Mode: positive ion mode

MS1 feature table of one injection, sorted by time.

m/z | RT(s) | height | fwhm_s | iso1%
306.905 | 1077 | 1.4e1 | 4 | -
112.962 | 1078 | 4.5e1 | 12 | -
270.897 | 1078 | 4.0e1 | 6 | -
153.009 | 1078 | 2.2e1 | 3 | -
331.807 | 1078 | 8.1e0 | 4 | -
179.988 | 1078 | 6.1e0 | 3 | -
149.957 | 1078 | 4.3e1 | 5 | -
482.707 | 1079 | 1.1e1 | 4 | -
263.876 | 1079 | 4.3e1 | 5 | -
146.977 | 1079 | 2.3e1 | 6 | -
420.803 | 1079 | 1.7e1 | 2 | -
125.967 | 1079 | 1.5e1 | 5 | -
570.727 | 1079 | 8.1e0 | 6 | -
392.811 | 1079 | 7.1e0 | 2 | -
139.001 | 1080 | 2.4e1 | 6 | -
359.809 | 1080 | 1.6e1 | 6 | -
133.927 | 1080 | 1.1e1 | 3 | -
124.962 | 1080 | 1.1e1 | 4 | -
161.467 | 1080 | 7.1e0 | 4 | -
275.897 | 1080 | 4.4e1 | 4 | -
143.969 | 1080 | 3.7e1 | 4 | -
163.991 | 1080 | 1.9e1 | 6 | -
288.898 | 1080 | 1.8e1 | 4 | -
125.475 | 1080 | 1.4e1 | 7 | -
297.889 | 1080 | 1.4e1 | 5 | -
595.649 | 1081 | 1.2e1 | 5 | -
144.988 | 1081 | 2.8e1 | 5 | -
117.939 | 1081 | 2.1e1 | 8 | -
146.980 | 1081 | 2.0e1 | 5 | -
318.949 | 1081 | 1.1e1 | 5 | -
669.587 | 1082 | 9.1e0 | 4 | -
364.786 | 1082 | 1.3e1 | 6 | -
248.869 | 1082 | 1.3e1 | 4 | -
158.005 | 1082 | 1.2e1 | 3 | -
234.948 | 1082 | 9.3e0 | 4 | -
409.796 | 1083 | 1.1e1 | 8 | -
338.854 | 1083 | 1.0e1 | 5 | -
200.428 | 1083 | 1.0e1 | 5 | -
464.726 | 1083 | 1.0e1 | 5 | -
144.984 | 1084 | 2.2e1 | 4 | -
126.955 | 1084 | 1.4e1 | 4 | -
136.460 | 1084 | 1.2e1 | 7 | -
318.939 | 1084 | 1.1e1 | 4 | -
208.422 | 1084 | 6.1e0 | 5 | -
332.800 | 1084 | 7.1e0 | 4 | -
276.902 | 1085 | 3.3e1 | 8 | -
480.730 | 1085 | 3.1e1 | 3 | -
334.870 | 1085 | 2.3e1 | 3 | -
421.785 | 1085 | 7.1e0 | 3 | -
275.896 | 1085 | 3.3e1 | 5 | -
156.972 | 1085 | 2.4e1 | 8 | -
597.668 | 1085 | 1.9e1 | 6 | -
296.850 | 1085 | 1.0e1 | 8 | -
494.837 | 1085 | 8.1e0 | 4 | -
243.891 | 1085 | 7.6e0 | 4 | -
288.895 | 1086 | 1.7e1 | 6 | -
218.876 | 1086 | 1.6e1 | 9 | -
332.893 | 1086 | 7.6e0 | 5 | -
111.524 | 1086 | 6.1e0 | 5 | -
453.790 | 1086 | 4.1e1 | 5 | -
318.803 | 1086 | 3.3e1 | 7 | -
414.739 | 1086 | 1.9e1 | 7 | -
271.893 | 1086 | 8.1e0 | 4 | -
103.969 | 1086 | 6.5e0 | 5 | -
256.895 | 1087 | 2.5e1 | 6 | -
102.094 | 1087 | 1.2e1 | 8 | -
139.004 | 1087 | 9.7e0 | 5 | -
184.987 | 1087 | 2.9e1 | 4 | -
156.009 | 1088 | 3.8e1 | 5 | -
185.991 | 1088 | 3.6e1 | 7 | -
334.878 | 1088 | 2.0e1 | 11 | -
406.781 | 1088 | 1.7e1 | 6 | -
398.760 | 1088 | 8.8e0 | 6 | -
455.774 | 1088 | 7.1e0 | 8 | -
117.937 | 1088 | 1.7e1 | 5 | -
244.875 | 1089 | 3.2e1 | 8 | -
364.801 | 1089 | 1.3e1 | 6 | -
131.973 | 1089 | 1.4e1 | 6 | -
193.924 | 1090 | 2.4e1 | 6 | -
276.906 | 1090 | 1.8e1 | 4 | -
512.830 | 1090 | 1.2e1 | 7 | -
277.858 | 1090 | 8.6e0 | 4 | -
124.958 | 1090 | 6.1e0 | 3 | -
275.900 | 1091 | 2.4e1 | 4 | -
127.456 | 1091 | 1.0e1 | 3 | -
146.983 | 1091 | 1.1e1 | 5 | -
126.971 | 1092 | 1.8e1 | 5 | -
156.967 | 1092 | 1.0e1 | 3 | -
363.802 | 1092 | 4.2e1 | 3 | -
127.963 | 1092 | 6.1e0 | 4 | -
156.013 | 1093 | 1.9e1 | 4 | -
480.713 | 1093 | 1.7e1 | 9 | -
100.935 | 1093 | 6.2e0 | 9 | -
186.960 | 1094 | 4.8e1 | 11 | -
145.958 | 1094 | 3.6e1 | 5 | -
247.867 | 1094 | 1.6e1 | 3 | -
100.509 | 1094 | 1.4e1 | 8 | -
201.013 | 1094 | 3.5e1 | 7 | -
153.003 | 1094 | 8.1e0 | 4 | -
114.969 | 1095 | 3.9e1 | 10 | -
